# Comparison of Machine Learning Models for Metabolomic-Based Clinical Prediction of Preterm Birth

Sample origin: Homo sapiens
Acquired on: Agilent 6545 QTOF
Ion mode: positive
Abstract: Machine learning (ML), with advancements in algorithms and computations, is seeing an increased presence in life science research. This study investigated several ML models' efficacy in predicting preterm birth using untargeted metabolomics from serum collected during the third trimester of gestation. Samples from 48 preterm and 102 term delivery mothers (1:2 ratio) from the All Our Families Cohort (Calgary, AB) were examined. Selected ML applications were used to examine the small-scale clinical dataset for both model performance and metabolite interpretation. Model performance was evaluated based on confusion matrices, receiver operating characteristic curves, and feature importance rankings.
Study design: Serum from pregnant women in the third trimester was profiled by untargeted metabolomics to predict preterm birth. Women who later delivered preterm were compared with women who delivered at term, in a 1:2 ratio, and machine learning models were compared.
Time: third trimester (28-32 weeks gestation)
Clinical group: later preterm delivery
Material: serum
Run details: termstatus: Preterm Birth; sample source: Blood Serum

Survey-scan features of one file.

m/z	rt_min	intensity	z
124.964	0.08	2.9e2	-
117.935	0.09	2.7e2	-
154.966	0.11	3.9e2	-
88.952	0.16	3.8e2	-
173.031	0.17	3.5e2	-
106.942	0.19	3.5e2	-
114.967	0.21	3.4e2	-
103.955	0.22	3.3e2	-
194.935	0.24	3.8e2	-
73.945	0.24	3.5e2	-
73.945	0.33	3.6e2	-
97.933	0.33	3.4e2	-
154.967	0.35	2.6e2	-
103.955	0.41	3.5e2	-
88.952	0.44	3.6e2	-
64.016	0.47	3.5e2	-
194.118	0.48	3.3e2	-
194.935	0.49	2.9e2	-
236.939	0.50	2.7e2	-
126.989	0.52	2.4e2	-
103.955	0.53	3.3e2	-
220.935	0.55	2.6e2	-
188.919	0.56	3.5e2	-
231.907	0.57	3.5e2	-
236.939	0.60	2.4e2	-
156.966	0.61	3.8e2	-
124.963	0.62	2.5e2	-
144.992	0.63	3.1e2	-
281.097	0.63	4.6e2	-
250.837	0.64	4.8e2	-
299.600	0.64	3.7e2	-
280.597	0.65	6.7e2	-
70.991	0.65	5.4e2	-
255.340	0.65	3.4e2	-
269.838	0.65	3.6e2	-
306.104	0.65	3.1e2	-
280.848	0.66	5.6e2	-
225.580	0.66	3.1e2	-
251.087	0.68	3.9e2	-
143.959	0.69	3.4e2	-
